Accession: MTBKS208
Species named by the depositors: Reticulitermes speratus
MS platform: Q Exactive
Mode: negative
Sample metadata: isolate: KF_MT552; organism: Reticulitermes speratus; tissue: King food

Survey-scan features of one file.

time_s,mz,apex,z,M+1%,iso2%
383,273.098,2.0e4,-,-,-
383,373.151,1.3e4,-,-,-
383,354.858,1.2e4,-,-,-
383,387.203,1.1e4,-,-,-
383,371.901,1.0e4,-,-,-
383,321.831,9.4e3,-,-,-
385,405.864,2.1e4,-,-,-
385,287.941,1.6e4,-,-,-
385,234.913,1.5e4,-,-,-
385,339.829,1.1e4,-,-,-
385,240.903,1.0e4,-,-,-
385,355.856,9.0e3,-,-,-
387,344.866,1.4e4,-,-,-
387,224.965,1.3e4,-,-,-
389,359.871,1.8e4,-,-,-
389,321.885,1.7e4,-,-,-
389,321.921,1.2e4,-,-,-
389,343.140,9.6e3,-,-,-
391,324.902,1.4e4,-,-,-
391,385.128,1.3e4,-,-,-
391,419.986,1.2e4,-,-,-
391,283.913,1.2e4,-,-,-
393,267.910,1.9e4,-,-,-
393,496.158,1.9e4,-,-,-
393,550.800,1.9e4,-,-,-
393,277.877,1.2e4,-,-,-
393,238.937,1.0e4,-,-,-
393,357.832,9.7e3,-,-,-
395,298.156,1.3e4,-,-,-
395,246.886,1.2e4,-,-,-
397,302.899,1.1e4,-,-,-
397,255.934,1.1e4,-,-,-
397,257.857,1.0e4,-,-,-
397,437.881,1.0e4,-,-,-
397,335.054,9.4e3,-,-,-
399,329.161,1.6e4,-,-,-
399,290.941,1.3e4,-,-,-
399,249.971,1.2e4,-,-,-
401,353.896,1.5e4,-,-,-
401,271.119,1.4e4,-,-,-
